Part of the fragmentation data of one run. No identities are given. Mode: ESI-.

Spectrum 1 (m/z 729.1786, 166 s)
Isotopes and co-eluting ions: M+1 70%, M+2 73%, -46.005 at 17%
strong (>30%): 91.0207 165.0402
medium (5-30%): 74.9047 78.9571 83.8669 223.0263 238.2491 375.1463 393.2277 467.9721 501.8877 505.5399 601.5245

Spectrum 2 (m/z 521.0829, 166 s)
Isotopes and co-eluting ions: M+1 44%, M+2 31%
strong (>30%): 89.0414 282.9950 340.9828 371.0662 431.0333 521.0831
medium (5-30%): 59.0124 281.0151 299.0266 339.0042 342.9630 398.9700 415.0021 449.0437

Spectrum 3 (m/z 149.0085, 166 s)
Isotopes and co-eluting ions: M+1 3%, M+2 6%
strong (>30%): 149.0085
medium (5-30%): 74.9893 93.0000
weak (<5%): 59.9660

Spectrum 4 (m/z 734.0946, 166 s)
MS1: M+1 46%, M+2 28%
strong (>30%): 61.9869
medium (5-30%): 215.0155 271.7671 398.0203 526.4360 565.7668

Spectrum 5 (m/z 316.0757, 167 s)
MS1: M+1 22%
strong (>30%): 91.0207 92.0197 93.0174
medium (5-30%): 74.9892 92.0252 93.0004 93.9993 94.9968
weak (<5%): 75.0740 75.9887 94.0208 256.1285

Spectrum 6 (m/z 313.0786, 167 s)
strong (>30%): 91.0207
medium (5-30%): 74.9893 92.9999
weak (<5%): 297.0470

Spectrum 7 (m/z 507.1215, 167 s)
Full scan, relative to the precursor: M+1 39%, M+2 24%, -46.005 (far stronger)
strong (>30%): 89.0414 371.0660
medium (5-30%): 281.0165 282.9953 299.0277 339.0038 445.0839 461.1162
weak (<5%): 355.0352 357.0128 375.0246

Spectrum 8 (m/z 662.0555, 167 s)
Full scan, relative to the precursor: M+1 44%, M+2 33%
strong (>30%): 61.9869
medium (5-30%): 52.7423 75.8054 77.2327 77.8354 86.1847 129.2578 211.3532 281.5342 517.9383 606.7538

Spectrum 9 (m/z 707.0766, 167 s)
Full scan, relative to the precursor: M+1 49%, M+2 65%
strong (>30%): 491.0001
medium (5-30%): 128.8654 340.6578 631.9290

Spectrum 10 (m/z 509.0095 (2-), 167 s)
strong (>30%): 89.0412 373.0638 418.9603
medium (5-30%): 90.0409 198.2047 256.9143 282.0146 283.0150 284.9937 371.0651 372.0660 447.0799 449.0407 463.1146

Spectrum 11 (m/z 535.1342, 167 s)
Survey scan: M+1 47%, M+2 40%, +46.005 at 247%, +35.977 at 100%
strong (>30%): 89.0412 355.0340 445.0848
medium (5-30%): 103.0505 113.1130 426.1236

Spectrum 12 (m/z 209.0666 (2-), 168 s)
strong (>30%): 149.0086
medium (5-30%): 93.0000 167.0190
weak (<5%): 56.0657 63.4386 66.9967 69.9761 74.9895 84.7281 86.8969 91.6955 103.0641 164.0240 209.0658

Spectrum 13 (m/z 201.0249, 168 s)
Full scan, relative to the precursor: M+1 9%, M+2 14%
strong (>30%): 59.0124
medium (5-30%): 159.0141 201.0247
weak (<5%): 157.0341

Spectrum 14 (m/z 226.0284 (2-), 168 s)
strong (>30%): 226.0258
weak (<5%): 74.9893 75.9885 76.9860 87.6299 92.9997 93.9994 120.3645 150.0087 151.0063 157.7791 209.9757 209.9946 244.0362

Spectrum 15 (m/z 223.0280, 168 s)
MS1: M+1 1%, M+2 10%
strong (>30%): 223.0280
medium (5-30%): 74.9894
weak (<5%): 93.0000 119.0279 138.1589 149.0086 150.9878 206.9964

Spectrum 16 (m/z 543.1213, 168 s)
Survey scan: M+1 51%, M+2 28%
strong (>30%): 89.0414 281.0164 371.0663
medium (5-30%): 50.9363 55.0632 66.0771 180.1077 339.0036 355.4356

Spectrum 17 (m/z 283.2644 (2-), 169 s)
strong (>30%): 223.0280
medium (5-30%): 283.2644
weak (<5%): 74.9893 92.9999 149.0083 241.0393

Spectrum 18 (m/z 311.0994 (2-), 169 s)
strong (>30%): 89.0415 311.0996
medium (5-30%): 56.2888 81.1270 149.0085 158.4129 189.6204 215.2589 221.0495 223.0283 279.0362 295.0696
weak (<5%): 52.5068 52.7434

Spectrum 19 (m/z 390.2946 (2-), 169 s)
strong (>30%): 283.9958 299.0266 300.0272
medium (5-30%): 59.0124 208.9756 209.9762 267.9647 282.9953 284.9931 301.0276 302.0060 374.0483
weak (<5%): 266.9637 318.0390

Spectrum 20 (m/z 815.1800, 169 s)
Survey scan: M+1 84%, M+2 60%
strong (>30%): 89.0417 491.0001
medium (5-30%): 346.9424 389.2657 477.1007 610.9986 653.0861

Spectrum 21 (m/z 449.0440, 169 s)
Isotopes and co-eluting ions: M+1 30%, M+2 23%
strong (>30%): 89.0415 268.9431 342.9624 358.9915 449.0411
medium (5-30%): 91.0382 299.0270 340.9827 377.0051 402.6624 433.0085

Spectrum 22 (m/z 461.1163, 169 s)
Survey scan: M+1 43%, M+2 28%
strong (>30%): 89.0414 371.0662
medium (5-30%): 281.0161 282.9957 339.0039 355.0336 445.0848
weak (<5%): 149.0086 223.0276 264.9847 357.0151 461.1181

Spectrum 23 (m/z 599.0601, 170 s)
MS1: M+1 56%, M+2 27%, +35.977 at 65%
strong (>30%): 418.9604
medium (5-30%): 490.9996
weak (<5%): 54.0204 265.9974 481.0910 518.4850 567.4593

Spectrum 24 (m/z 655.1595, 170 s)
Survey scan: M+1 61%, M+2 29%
strong (>30%): 91.0207 165.0404
medium (5-30%): 149.0086 203.8123 223.0291 472.7910 634.8087

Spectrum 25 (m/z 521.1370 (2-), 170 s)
strong (>30%): 59.0125 89.0414 282.9956 340.9827 371.0663 431.0334
medium (5-30%): 281.0165 299.0269 339.0034 342.9621 398.9703 415.0020 445.0845 461.1172

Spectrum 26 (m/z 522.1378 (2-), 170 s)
strong (>30%): 59.0124 89.0414 340.9826 341.9829 372.0668 432.0332
medium (5-30%): 282.9956 283.9966 300.0276 371.0666 399.9711 416.0020 431.0323 462.1170

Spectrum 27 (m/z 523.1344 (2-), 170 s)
strong (>30%): 59.0124 89.0415 342.9831 373.0641 417.0004 433.0287
medium (5-30%): 284.9929 301.0242 340.9808 341.9815 371.0645 400.9715 451.0292 463.1177

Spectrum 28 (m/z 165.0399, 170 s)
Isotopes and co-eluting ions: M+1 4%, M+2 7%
strong (>30%): 149.0085
medium (5-30%): 74.9893 93.0000 165.0400
weak (<5%): 91.0207

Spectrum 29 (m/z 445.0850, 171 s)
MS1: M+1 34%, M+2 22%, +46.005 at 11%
strong (>30%): 89.0414 355.0348 445.0855
medium (5-30%): 282.9955 339.0024 357.0154
weak (<5%): 264.9851

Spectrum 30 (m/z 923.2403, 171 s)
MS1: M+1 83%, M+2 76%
strong (>30%): 89.0414 371.0661 461.1165
medium (5-30%): 281.0161 282.9958 299.0264 339.0037 445.0851
weak (<5%): 355.0344 389.0776

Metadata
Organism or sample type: Homo sapiens
Instrument: Thermo Scientific Q Exactive Orbitrap
Clinical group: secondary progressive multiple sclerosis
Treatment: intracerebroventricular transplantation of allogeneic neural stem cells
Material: cerebrospinal fluid
Time: 1 month after transplantation
Method: lipidomics negative mode
Sample: time group: FU1
Data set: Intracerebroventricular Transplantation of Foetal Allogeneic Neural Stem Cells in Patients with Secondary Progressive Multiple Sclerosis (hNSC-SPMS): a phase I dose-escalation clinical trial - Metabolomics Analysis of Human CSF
